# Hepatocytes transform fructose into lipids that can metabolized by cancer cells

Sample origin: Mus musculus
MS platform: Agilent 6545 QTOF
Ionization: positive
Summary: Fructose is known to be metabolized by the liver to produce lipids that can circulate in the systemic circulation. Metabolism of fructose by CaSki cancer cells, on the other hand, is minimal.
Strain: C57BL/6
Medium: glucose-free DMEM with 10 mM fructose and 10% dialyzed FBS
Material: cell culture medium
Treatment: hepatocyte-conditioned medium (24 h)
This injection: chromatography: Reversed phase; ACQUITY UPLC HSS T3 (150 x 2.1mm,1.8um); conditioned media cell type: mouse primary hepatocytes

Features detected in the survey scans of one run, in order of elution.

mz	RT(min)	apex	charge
181.2	1.76	4.0e2	-
208.2	1.77	4.3e2	-
445.6	1.78	5.8e2	-
668.0	1.79	5.0e2	-
449.1	1.80	3.9e2	-
412.9	1.80	3.5e2	-
390.3	1.81	3.0e2	-
389.6	1.82	5.9e2	-
446.3	1.84	4.0e2	-
484.4	1.85	3.2e2	-
239.2	1.88	5.8e2	-
175.1	1.89	4.2e2	-
373.2	1.90	5.4e2	-
398.3	1.90	5.2e2	-
214.9	1.90	3.2e2	-
848.5	1.91	3.2e2	-
351.2	1.92	5.1e2	-
514.4	1.92	3.6e2	-
588.8	1.92	3.2e2	-
1166.7	1.92	2.3e2	-
371.2	1.93	4.5e2	-
163.1	1.94	5.2e2	-
266.1	1.95	4.1e2	-
892.5	1.95	3.8e2	-
506.2	1.95	3.1e2	-
418.2	1.96	4.8e2	-
533.3	1.96	4.3e2	-
622.4	1.96	3.5e2	-
157.1	1.96	3.3e2	-
231.1	1.96	3.3e2	-
219.2	1.97	4.1e2	-
219.1	1.97	3.3e2	-
504.3	1.97	4.1e2	-
760.5	1.97	3.9e2	-
508.2	1.97	2.9e2	-
716.4	1.98	2.9e2	-
189.1	1.99	5.1e2	-
447.3	1.99	4.7e2	-
391.2	1.99	3.7e2	-
207.1	1.99	2.8e2	-
177.1	1.99	2.7e2	-
456.3	2.01	4.4e2	-
557.3	2.02	4.6e2	-
309.1	2.02	4.1e2	-
283.1	2.03	5.3e2	-
245.2	2.03	5.0e2	-
601.4	2.03	3.0e2	-
579.4	2.04	4.5e2	-
327.2	2.04	3.4e2	-
804.5	2.05	3.9e2	-
535.3	2.06	5.8e2	-
920.6	2.07	4.6e2	-
1452.7	2.07	2.5e2	-
513.8	2.07	3.7e2	-
469.3	2.08	4.5e2	-
357.2	2.08	3.9e2	-
535.8	2.09	3.7e2	-
877.5	2.10	3.1e2	-
253.2	2.11	5.0e2	-
876.5	2.13	4.8e2	-
247.2	2.14	5.8e2	-
214.9	2.14	3.4e2	-
412.9	2.14	3.3e2	-
745.5	2.18	4.0e2	-
1320.7	2.19	5.9e2	-
657.4	2.19	3.1e2	-
701.4	2.21	3.8e2	-
892.5	2.21	3.2e2	-
389.3	2.21	2.8e2	-
390.9	2.21	2.7e2	-
559.4	2.22	4.3e2	-
514.4	2.22	4.0e2	-
269.2	2.23	4.4e2	-
242.9	2.24	4.3e2	-
1672.6	2.24	3.1e2	-
612.4	2.25	5.4e2	-
760.5	2.25	3.9e2	-
502.3	2.26	5.1e2	-
415.2	2.26	4.9e2	-
484.0	2.30	4.5e2	-
725.0	2.30	4.1e2	-
568.3	2.30	3.8e2	-
412.9	2.31	2.9e2	-
214.9	2.31	4.0e2	-
499.3	2.33	4.3e2	-
272.3	2.34	5.3e2	-
1342.7	2.34	2.8e2	-
716.4	2.35	3.2e2	-
515.4	2.35	3.1e2	-
725.5	2.36	3.7e2	-
295.2	2.36	2.9e2	-
390.9	2.36	2.8e2	-
267.2	2.36	4.4e2	-
483.6	2.37	3.7e2	-
256.3	2.37	3.3e2	-
892.5	2.38	2.7e2	-
542.4	2.46	5.5e2	-
431.2	2.46	5.2e2	-
331.1	2.46	4.7e2	-
1452.7	2.46	3.4e2	-
